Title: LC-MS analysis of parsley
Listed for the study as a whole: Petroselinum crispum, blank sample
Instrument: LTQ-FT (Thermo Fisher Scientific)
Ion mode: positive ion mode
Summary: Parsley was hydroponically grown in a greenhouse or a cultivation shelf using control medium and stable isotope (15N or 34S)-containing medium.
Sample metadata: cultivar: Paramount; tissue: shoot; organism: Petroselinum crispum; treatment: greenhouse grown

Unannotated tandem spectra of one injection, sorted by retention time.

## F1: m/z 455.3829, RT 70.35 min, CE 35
211.192 21
217.062 28
235.261 26
251.240 34
279.330 24
283.066 29
295.309 34
307.145 25
315.131 27
319.070 29
323.066 38
325.269 32
337.295 29
341.325 39
351.217 37
367.252 37
393.304 46
395.133 23
397.281 26
405.077 21
413.965 23
437.137 100

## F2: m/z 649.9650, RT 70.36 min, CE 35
266.916 15
271.221 89
272.142 23
315.109 15
328.269 30
342.135 23
373.184 28
374.324 61
379.318 19
416.023 21
427.284 24
445.403 15
466.964 20
475.836 19
502.764 35
517.166 17
519.274 51
520.354 100
521.214 21
596.925 17
603.864 45
631.282 40

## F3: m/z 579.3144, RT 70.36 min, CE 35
182.851 10
195.061 10
241.205 18
267.175 15
269.280 18
275.221 17
285.070 15
293.236 20
311.193 26
321.200 18
339.299 52
349.251 13
367.265 54
392.960 12
417.339 10
433.143 10
435.295 41
451.251 15
501.325 15
505.285 17
543.381 22
561.375 100

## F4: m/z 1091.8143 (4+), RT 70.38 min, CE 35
472.291 2
628.499 3
678.493 11
749.393 5
754.733 6
767.353 42
806.358 2
847.430 3
857.444 4
865.338 5
875.493 3
893.321 6
929.323 100
930.691 3
1027.366 11
1073.378 21
1142.673 3

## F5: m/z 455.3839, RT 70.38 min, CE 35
209.155 33
228.064 24
234.978 28
241.065 26
253.017 20
281.182 17
319.279 28
323.153 18
337.106 27
339.327 44
341.120 16
353.229 23
381.006 36
395.397 76
397.232 21
411.325 67
413.123 16
414.105 17
419.288 30
436.674 62
437.470 100
438.390 17

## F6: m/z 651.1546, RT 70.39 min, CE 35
271.041 100
272.186 91
403.138 2
432.948 4
434.293 4
476.127 5
519.274 35
520.209 77
566.102 11
585.484 2
633.224 2
633.997 4

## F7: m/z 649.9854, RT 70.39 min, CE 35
271.164 28
279.279 21
343.268 8
373.161 24
374.291 29
401.247 14
417.051 41
443.315 9
477.226 10
503.271 27
520.010 100
535.971 10
539.067 10
575.142 15
589.222 11
590.624 8
594.708 9
605.413 13
606.392 14
626.448 15
631.481 32
632.404 15

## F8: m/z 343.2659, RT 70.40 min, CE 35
307.231 4
325.217 100

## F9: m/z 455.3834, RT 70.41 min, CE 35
147.124 24
181.181 19
211.102 18
253.284 33
267.015 16
281.177 34
304.330 18
333.209 17
339.235 18
367.251 20
381.228 19
387.131 18
395.091 38
397.132 17
403.142 17
407.249 28
409.318 39
411.321 25
418.205 15
419.121 20
423.370 16
437.289 100

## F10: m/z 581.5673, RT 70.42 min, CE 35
287.080 75
299.329 21
307.216 51
312.389 21
325.278 23
342.208 32
367.278 29
395.245 28
409.360 40
417.411 32
436.348 40
437.152 32
454.326 35
490.755 49
494.401 31
507.045 23
521.237 26
537.310 36
545.603 63
551.174 37
563.220 100
564.093 50

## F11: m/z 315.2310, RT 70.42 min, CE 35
147.104 4
171.132 4
173.016 9
187.018 4
189.011 3
199.150 2
203.140 5
209.149 4
213.105 3
223.183 6
225.071 5
227.122 2
228.218 2
231.072 3
241.141 6
255.169 15
265.167 28
269.197 7
279.050 3
283.137 100
297.065 51
300.234 5

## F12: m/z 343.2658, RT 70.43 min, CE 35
282.275 4
325.213 100

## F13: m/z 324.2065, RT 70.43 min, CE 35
212.018 3
268.109 100

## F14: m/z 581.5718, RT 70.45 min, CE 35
312.257 20
333.253 28
337.209 38
339.282 18
346.262 23
349.271 21
390.389 21
418.974 40
423.056 34
430.047 20
453.193 31
461.467 21
504.438 19
507.106 35
521.155 18
523.349 52
537.132 23
545.686 100
553.105 18
563.313 83
563.942 36
564.543 44

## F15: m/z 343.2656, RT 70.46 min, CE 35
282.309 5
307.145 4
314.671 2
325.201 100

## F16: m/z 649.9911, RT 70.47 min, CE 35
181.949 12
245.072 14
265.748 12
271.007 30
295.303 22
373.235 17
374.180 46
382.415 11
399.910 18
417.390 14
443.528 18
444.348 11
459.495 11
475.740 11
519.298 15
520.311 100
521.251 28
591.495 11
592.310 11
619.424 10
631.134 33
632.057 38

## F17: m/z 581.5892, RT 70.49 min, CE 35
268.237 17
269.260 17
286.911 31
295.023 14
337.240 14
353.385 19
373.174 19
390.469 20
417.054 14
433.367 15
435.345 43
437.698 14
450.191 24
471.001 17
493.214 32
507.516 21
521.357 33
537.298 22
538.220 22
545.649 100
546.332 44
563.530 92

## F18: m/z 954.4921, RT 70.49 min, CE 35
671.437 3
703.397 9
774.291 4
792.349 100
816.532 3
882.480 2
900.530 4
918.509 6

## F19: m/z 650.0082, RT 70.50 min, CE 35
271.076 55
327.228 13
329.073 15
342.288 33
347.353 18
373.190 78
374.371 62
400.235 21
401.447 17
417.226 19
437.402 21
445.195 13
464.225 14
519.175 74
520.160 100
521.323 26
574.458 16
577.685 19
603.774 14
618.155 20
631.447 87
632.638 18

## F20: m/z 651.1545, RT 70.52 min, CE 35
271.038 100
433.163 5
475.052 3
501.187 2
519.157 56
565.185 6

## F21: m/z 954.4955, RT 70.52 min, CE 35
671.457 5
703.487 11
774.409 6
792.387 100
816.454 4
834.421 3
900.508 3
918.447 5

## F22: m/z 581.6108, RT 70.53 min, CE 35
269.267 17
287.033 38
295.234 19
308.144 12
334.672 12
340.263 12
351.347 12
353.123 16
367.034 12
380.971 26
417.228 11
447.424 17
463.260 27
489.440 17
493.269 27
507.357 13
521.440 17
534.969 36
545.270 33
545.949 16
563.364 100
564.350 43

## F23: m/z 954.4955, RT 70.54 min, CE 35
671.787 3
672.535 5
703.387 2
704.483 8
775.388 7
792.562 31
793.487 100
817.692 3
835.305 3
883.543 2
901.450 5
919.500 8
937.530 2

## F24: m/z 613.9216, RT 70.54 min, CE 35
197.073 21
338.367 17
399.117 31
411.206 28
413.182 17
441.298 26
443.412 26
481.106 21
485.493 18
501.254 29
514.918 39
528.677 18
539.231 21
540.826 29
541.495 82
542.358 23
555.432 49
557.333 27
581.504 26
594.786 83
595.492 54
596.138 100

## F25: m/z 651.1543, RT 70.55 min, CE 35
271.077 100
402.998 3
433.124 5
475.104 4
519.039 61
521.251 3
564.977 6

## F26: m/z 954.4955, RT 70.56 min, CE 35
671.415 5
703.482 9
774.400 6
792.310 100
816.338 3
834.378 2
900.346 4
918.463 6

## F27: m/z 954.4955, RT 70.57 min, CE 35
671.475 2
672.425 6
703.608 4
704.553 9
775.380 5
792.467 21
793.361 100
817.520 3
835.292 3
883.500 2
901.346 5
919.475 8

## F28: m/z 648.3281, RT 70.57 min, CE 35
190.932 3
209.128 2
221.097 3
223.132 8
249.120 3
274.070 6
305.185 3
315.156 6
317.289 3
327.217 14
331.113 2
341.298 12
373.226 72
399.309 6
416.237 17
427.334 3
443.827 3
451.062 3
502.313 6
519.150 100
573.459 11
630.351 5

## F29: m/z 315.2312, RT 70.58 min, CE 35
141.041 2
147.137 4
171.072 3
173.179 8
189.181 4
203.158 5
209.135 4
213.161 2
223.127 3
225.161 9
237.183 3
241.165 6
255.232 12
265.191 25
269.178 6
283.177 100
297.177 39
298.120 2
300.096 2

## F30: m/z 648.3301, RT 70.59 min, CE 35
191.100 5
223.174 9
274.129 4
315.177 7
327.192 12
331.271 4
341.094 20
342.356 3
373.169 72
381.310 2
399.240 6
415.678 3
416.300 17
427.306 2
444.193 5
451.232 3
502.385 5
519.290 100
573.340 10
630.227 4

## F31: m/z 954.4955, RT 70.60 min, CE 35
671.725 3
672.563 5
703.563 5
704.383 10
775.360 6
792.456 21
793.360 100
817.452 4
901.424 6
919.447 7
937.292 3

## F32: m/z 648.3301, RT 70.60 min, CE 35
191.104 6
206.211 5
223.058 15
224.105 7
271.011 7
327.297 14
328.011 6
332.313 5
341.264 8
342.317 11
373.126 41
374.215 61
400.224 12
416.014 7
417.230 22
428.167 5
502.239 6
503.074 8
519.340 38
520.304 100
574.242 14
631.329 8

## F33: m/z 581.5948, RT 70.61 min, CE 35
238.005 16
287.154 25
293.058 22
312.122 15
321.171 16
368.190 41
369.068 17
397.296 17
417.327 16
419.422 28
448.959 18
451.364 25
457.152 28
467.286 24
493.513 16
495.583 30
500.439 21
536.890 26
545.774 100
546.446 38
547.454 15
563.324 73

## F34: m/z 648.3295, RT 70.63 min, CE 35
191.032 5
195.042 3
221.134 3
223.019 10
249.114 2
274.174 5
309.102 3
315.075 7
327.151 10
331.166 3
341.137 15
342.182 2
373.145 74
381.239 2
399.295 11
416.239 18
444.045 4
456.333 3
502.326 6
519.183 100
573.343 10
630.367 4

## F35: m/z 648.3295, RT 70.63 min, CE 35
223.129 10
274.081 7
275.017 4
315.304 6
327.124 13
328.170 7
341.130 12
342.262 13
373.165 37
374.295 63
399.188 6
400.286 8
416.229 11
417.241 20
445.340 5
502.308 5
503.187 5
519.167 39
520.156 100
573.299 4
574.348 15
631.192 6

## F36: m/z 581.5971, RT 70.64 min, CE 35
189.238 15
192.230 15
287.006 18
333.101 19
338.002 25
352.254 16
379.226 15
417.360 29
438.693 15
467.307 15
491.481 22
493.331 23
500.491 18
501.912 19
507.300 29
521.332 53
537.373 16
545.327 86
546.088 45
548.731 17
563.304 100
564.159 15

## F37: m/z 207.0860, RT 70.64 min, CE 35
68.957 6
83.031 4
88.924 16
111.026 9
121.948 9
123.046 10
129.042 23
133.065 51
144.974 35
146.844 25
149.083 6
151.065 100
161.024 5
163.027 22
165.013 9
176.089 19
176.998 23
179.063 17
188.961 89
190.947 21
192.002 18
192.920 5

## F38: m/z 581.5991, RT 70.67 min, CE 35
264.961 14
269.206 15
287.156 20
321.344 13
367.132 13
381.112 13
395.278 17
399.235 12
416.981 25
431.244 14
437.219 14
447.258 12
449.235 31
507.291 31
521.260 12
522.680 16
535.404 29
537.002 37
537.920 19
545.281 22
545.987 79
563.334 100

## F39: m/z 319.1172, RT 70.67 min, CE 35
202.980 100

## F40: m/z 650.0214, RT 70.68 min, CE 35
223.069 5
223.999 4
271.222 3
314.968 5
316.117 3
327.149 6
328.116 5
341.168 5
342.328 10
373.267 27
374.235 47
375.209 5
400.304 7
416.237 7
417.162 14
502.376 2
503.393 5
519.130 23
520.192 100
521.257 9
574.350 8
631.285 5

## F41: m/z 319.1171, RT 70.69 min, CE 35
202.971 100

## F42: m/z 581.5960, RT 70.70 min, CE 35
219.264 20
287.233 40
297.137 18
309.097 13
396.330 15
418.339 13
451.273 16
475.502 13
491.039 15
493.588 27
507.251 20
508.033 14
519.319 26
521.522 18
523.284 29
534.958 15
538.364 16
539.067 14
545.946 100
562.815 28
563.466 81
565.699 24

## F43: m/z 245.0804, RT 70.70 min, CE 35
188.965 100
207.058 4

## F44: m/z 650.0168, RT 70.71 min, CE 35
190.927 4
223.026 5
224.080 5
274.210 4
315.125 4
327.157 6
328.279 5
342.370 8
373.169 30
374.209 55
375.152 5
399.138 4
400.302 7
415.718 3
416.484 6
417.291 11
503.285 6
519.235 25
520.201 100
521.340 11
574.326 10
631.361 5

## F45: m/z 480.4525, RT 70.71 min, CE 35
181.055 19
183.999 58
204.063 13
332.044 23
345.065 13
348.898 11
359.276 12
362.828 25
379.285 14
411.449 27
412.175 12
417.324 13
419.138 18
419.950 57
421.110 20
423.233 65
436.265 54
444.232 33
448.478 25
452.237 22
462.375 100
463.307 43

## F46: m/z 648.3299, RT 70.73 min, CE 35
224.071 6
225.121 6
271.172 4
275.263 4
317.137 6
327.169 7
329.173 7
341.221 7
342.362 6
343.204 5
373.031 16
374.260 38
375.249 52
401.397 9
417.237 7
418.254 11
504.377 7
519.208 16
520.375 60
521.225 100
575.173 14
632.297 19

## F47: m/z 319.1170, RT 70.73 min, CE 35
202.973 100

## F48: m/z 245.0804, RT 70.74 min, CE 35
188.943 100
207.076 3

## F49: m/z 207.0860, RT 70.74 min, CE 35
68.913 8
82.969 7
88.986 18
110.959 10
122.074 4
123.027 4
128.873 32
132.992 42
144.971 32
147.000 27
149.007 8
151.019 81
163.073 9
165.114 7
175.094 3
176.061 14
176.959 17
179.115 10
188.998 100
190.950 23
192.053 12
193.030 3

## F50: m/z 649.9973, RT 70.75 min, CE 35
223.172 7
224.060 4
274.068 4
314.867 4
327.125 6
328.230 6
341.312 8
342.332 10
373.252 24
374.247 43
375.242 4
399.293 3
400.279 6
416.250 7
417.157 11
502.725 3
503.455 3
519.353 27
520.217 100
521.393 8
574.316 9
631.369 5

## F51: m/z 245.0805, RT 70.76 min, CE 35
188.976 100
207.060 4
227.140 2

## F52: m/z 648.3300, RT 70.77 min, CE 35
191.122 7
223.127 5
224.987 7
317.082 5
329.179 6
341.291 13
342.288 8
373.193 15
374.142 25
375.276 60
401.391 10
416.046 6
417.145 4
418.249 14
445.093 5
504.282 5
519.443 22
520.381 39
521.293 100
575.464 13
631.934 11
633.069 7

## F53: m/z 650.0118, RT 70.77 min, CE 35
223.017 7
224.141 5
274.175 4
315.043 4
316.165 4
327.239 8
328.178 5
341.342 8
342.263 9
373.296 31
374.189 49
375.235 6
399.375 4
400.302 6
416.269 5
417.234 15
503.314 5
519.237 28
520.219 100
521.228 12
574.368 12
631.432 6

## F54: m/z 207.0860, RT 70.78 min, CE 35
68.968 6
82.938 4
88.995 18
101.016 3
110.979 10
123.051 5
128.977 20
133.034 43
145.056 34
146.862 25
149.104 4
150.954 93
160.984 4
163.125 11
165.023 10
176.143 21
177.140 15
179.065 11
188.971 100
191.067 23
191.989 12
192.936 3

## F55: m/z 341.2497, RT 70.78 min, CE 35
109.024 4
121.031 2
135.047 4
160.923 2
217.061 3
247.236 5
283.151 4
305.272 3
313.233 2
323.251 100

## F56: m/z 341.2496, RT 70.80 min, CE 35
108.951 2
120.962 4
135.095 3
146.922 3
217.138 2
283.029 4
305.209 5
313.199 2
323.254 100

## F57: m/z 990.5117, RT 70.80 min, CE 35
503.431 3
663.411 6
681.441 48
699.249 12
753.630 2
792.544 3
810.430 13
828.408 100
843.084 7
861.334 8
972.363 9

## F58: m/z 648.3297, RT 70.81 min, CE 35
223.192 8
225.076 14
271.264 5
317.180 5
328.223 6
329.110 6
333.362 5
341.159 9
342.223 5
373.236 16
374.293 29
375.250 56
376.371 5
399.480 5
416.301 5
418.015 19
503.927 6
519.092 15
520.327 27
521.274 100
575.445 12
632.102 5

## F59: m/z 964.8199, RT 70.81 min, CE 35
454.900 16
456.965 7
513.397 18
515.534 13
537.735 18
549.090 16
592.513 11
596.022 22
631.122 12
649.363 14
710.414 20
742.169 8
758.206 6
784.722 10
801.686 23
802.803 10
856.412 19
876.356 25
892.164 10
904.672 17
921.487 17
946.304 100

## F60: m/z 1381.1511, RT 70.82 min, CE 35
1205.861 100
1381.150 80

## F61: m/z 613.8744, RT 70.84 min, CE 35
272.320 42
301.173 40
321.285 17
324.217 17
337.316 17
374.197 18
385.271 30
415.420 19
425.165 21
439.315 16
447.370 26
454.384 22
481.277 18
525.170 63
538.855 22
549.060 21
553.174 32
555.639 80
581.892 53
583.632 31
595.187 100
596.172 52

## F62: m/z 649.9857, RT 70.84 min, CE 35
191.055 5
223.028 5
271.182 4
274.174 7
315.082 6
316.121 4
327.133 7
328.136 4
341.215 10
342.279 10
373.207 32
374.292 52
375.322 4
400.263 7
416.451 7
417.253 15
445.202 4
503.348 7
519.342 30
520.242 100
521.258 11
574.285 10

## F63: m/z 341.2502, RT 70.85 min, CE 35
120.954 3
135.060 4
146.936 3
161.054 2
247.206 4
283.195 4
299.002 2
305.214 4
323.242 100
